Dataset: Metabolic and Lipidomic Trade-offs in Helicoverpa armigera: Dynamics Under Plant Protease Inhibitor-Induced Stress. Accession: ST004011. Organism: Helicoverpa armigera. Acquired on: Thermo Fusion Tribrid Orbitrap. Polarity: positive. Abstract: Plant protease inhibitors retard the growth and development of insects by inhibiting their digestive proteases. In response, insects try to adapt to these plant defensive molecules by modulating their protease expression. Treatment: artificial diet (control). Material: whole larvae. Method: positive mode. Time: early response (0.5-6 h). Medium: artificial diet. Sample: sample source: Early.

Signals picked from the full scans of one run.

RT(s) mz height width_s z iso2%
812 858.756 7.7e4 33 - -
812 467.803 6.7e4 17 - -
812 1024.832 6.2e4 13 - -
814 650.645 1.6e5 17 1 -
814 830.659 1.5e5 29 1 -
814 635.598 1.3e5 7 - -
814 812.677 1.0e5 15 1 -
814 496.421 9.5e4 67 - -
814 712.682 8.8e4 9 - -
814 638.645 7.2e4 13 - -
816 879.706 9.2e5 13 1 -
816 848.735 5.4e5 20 1 -
816 721.578 2.9e5 11 1 -
816 636.592 2.4e5 11 1 -
816 715.585 1.8e5 13 - -
816 810.719 1.7e5 15 - -
816 822.718 1.5e5 20 1 -
816 938.782 1.2e5 15 - -
816 365.105 1.0e5 49 - -
816 740.677 1.0e5 7 - -
816 584.562 9.8e4 11 - -
816 829.728 9.5e4 9 - -
816 890.726 8.4e4 7 - -
816 832.740 8.2e4 13 - -
816 800.675 4.8e4 9 - -
816 898.787 4.8e4 11 - -
816 277.216 4.6e4 11 - -
817 855.744 4.1e5 11 1 -
817 689.570 3.5e5 17 1 -
817 960.825 3.4e5 39 - -
817 905.723 3.1e5 11 1 -
817 610.577 2.7e5 11 1 -
817 652.625 1.2e5 11 - -
817 362.926 9.8e4 41 - -
817 895.680 7.9e4 9 - -
817 966.783 7.9e4 30 - -
817 944.758 7.2e4 9 - -
819 736.646 6.5e5 11 1 -
819 774.638 4.6e5 24 1 -
819 882.763 2.3e5 7 - -
819 763.664 2.2e5 15 - -
819 430.914 1.5e5 52 - -
819 809.652 1.4e5 20 1 -
819 784.682 1.3e5 9 1 -
819 741.601 9.9e4 9 - -
819 838.693 9.7e4 9 - -
819 872.771 9.2e4 11 - -
819 968.796 8.7e4 7 - -
821 652.661 5.0e5 13 1 -
821 841.690 3.8e5 11 1 -
821 937.828 3.1e5 26 1 -
821 838.630 3.1e5 24 1 -
821 846.293 2.3e5 11 1 -
821 819.659 1.8e5 22 - -
821 810.698 1.7e5 11 1 -
821 420.885 1.0e5 39 - -
821 726.640 1.0e5 24 - -
821 701.628 5.9e4 7 - -
821 694.671 5.4e4 18 - -
823 782.645 6.8e5 15 1 15
823 906.260 3.2e5 11 1 78
823 708.650 1.9e5 9 - -
823 883.681 1.5e5 9 1 -
823 533.341 1.4e5 35 - -
823 577.367 9.2e4 58 - -
823 954.813 8.9e4 15 - -
823 699.633 8.1e4 15 - -
823 910.258 7.1e4 9 - -
823 704.692 6.6e4 9 - -
825 914.867 8.7e4 13 - -
825 889.689 8.6e4 13 - -
827 202.078 5.0e5 9 - -
827 858.718 4.6e5 9 - -
827 615.499 4.4e5 7 - -
827 750.661 4.1e5 11 1 -
827 228.694 3.7e5 11 - -
827 333.300 3.3e5 80 - -
827 617.515 3.1e5 7 - -
827 228.697 3.1e5 11 - -
827 724.645 3.1e5 11 1 -
827 222.190 2.9e5 9 - -
827 447.117 2.9e5 35 - -
827 869.685 2.8e5 26 1 -
827 228.944 2.5e5 11 - -
827 222.193 2.2e5 9 - -
827 978.699 1.8e5 11 - -
827 445.288 1.8e5 15 - -
827 394.353 1.6e5 13 - -
828 940.799 8.9e5 13 - -
828 914.727 7.9e5 13 1 -
828 909.696 6.8e5 17 1 -
828 888.714 5.0e5 13 - -
828 888.818 4.7e5 17 - -
828 914.826 3.4e5 15 - -
828 914.739 3.3e5 15 - -
828 987.725 3.2e5 17 1 -
828 961.709 2.6e5 11 1 -
828 914.851 2.2e5 20 - -
828 1026.845 2.1e5 11 1 -
828 955.810 2.0e5 13 1 57
828 228.948 1.2e5 17 - -
828 575.504 1.0e5 9 - -
828 222.441 1.0e5 13 - -
828 906.622 9.3e4 20 1 -
828 945.754 9.1e4 22 - -
828 322.295 8.0e4 13 - -
828 1019.833 8.0e4 13 - -
828 473.399 4.9e4 24 - -
830 791.637 4.8e5 30 1 -
830 866.725 3.7e5 15 1 -
830 814.693 3.5e5 20 1 21
830 962.840 2.7e5 24 1 -
830 1052.861 2.5e5 17 1 -
830 698.630 2.0e5 19 - -
830 888.833 1.7e5 9 - -
830 914.700 1.6e5 15 - -
830 489.315 1.5e5 67 - -
830 977.695 1.2e5 15 - -
830 556.442 1.0e5 17 - -
830 601.520 9.9e4 9 - -
830 1123.701 8.3e4 13 - -
830 222.444 6.6e4 11 - -
830 952.684 5.4e4 13 - -
832 850.751 9.8e5 11 1 -
832 840.708 6.2e5 17 1 17
832 802.692 5.0e5 17 1 -
832 868.681 4.1e5 20 - -
832 696.651 3.1e5 9 1 -
832 897.696 2.5e5 11 1 -
832 197.081 2.1e5 8 - -
832 921.818 1.3e5 15 - -
832 923.043 1.2e5 9 - -
832 465.144 1.1e5 69 - -
832 634.541 1.1e5 13 3 -
832 696.687 9.8e4 15 - -
832 203.163 8.0e4 9 - -
832 320.288 7.9e4 19 - -
832 584.474 7.2e4 30 - -
832 203.165 6.9e4 8 - -
834 882.736 8.2e5 9 1 -
834 881.722 6.3e5 13 - -
834 833.586 1.6e5 11 - -
834 555.354 1.4e5 24 - -
834 498.901 9.5e4 65 - -
834 822.635 7.1e4 17 - -
834 868.785 5.3e4 15 - -
836 907.738 6.1e5 11 1 -
836 722.667 5.1e5 11 1 -
836 864.646 2.0e5 24 - -
836 777.681 1.9e5 11 - -
836 743.617 1.6e5 9 - -
836 717.602 1.5e5 9 1 -
836 812.620 1.4e5 13 - -
836 855.706 1.3e5 17 - -
836 967.793 1.2e5 26 - -
836 678.677 1.1e5 7 - -
836 831.697 1.1e5 15 - -
836 786.698 1.1e5 16 - -
836 925.769 1.1e5 20 - -
836 946.772 8.2e4 11 - -
838 789.685 7.3e5 24 - -
838 928.797 4.5e5 22 1 -
838 880.740 2.5e5 20 - -
838 769.633 2.4e5 11 1 -
838 920.311 1.4e5 11 1 -
838 835.721 1.1e5 16 - -
838 512.416 7.6e4 57 - -
838 808.584 6.8e4 13 - -
838 429.089 6.5e4 13 - -
838 263.237 4.7e4 37 - -
840 821.663 8.7e5 13 1 -
840 828.709 4.6e5 19 1 -
840 795.648 1.9e5 11 - -
840 964.854 1.4e5 22 - -
840 988.855 1.1e5 22 - -
840 956.830 6.9e4 20 - -
842 981.282 1.9e5 11 1 -
842 980.279 1.7e5 13 - -
842 777.605 1.5e5 7 - -
842 638.609 1.1e5 9 - -
842 438.379 1.1e5 89 - -
842 710.667 6.7e4 9 - -
843 911.711 9.9e5 16 1 -
843 937.727 9.6e5 18 1 -
843 918.755 3.8e5 7 - -
843 899.770 3.8e5 14 - -
843 1054.877 3.3e5 11 1 -
843 229.197 2.9e5 13 - -
843 963.723 2.9e5 16 1 -
843 989.739 2.8e5 16 1 -
843 222.694 2.8e5 13 - -
843 957.824 2.4e5 18 1 39
843 1028.863 2.1e5 18 1 -
843 917.727 2.0e5 9 - -
843 229.201 2.0e5 14 - -
843 229.448 1.8e5 13 - -
843 222.697 1.7e5 14 - -
843 222.945 1.6e5 13 - -
843 885.696 1.4e5 20 1 -
843 577.520 1.3e5 14 - -
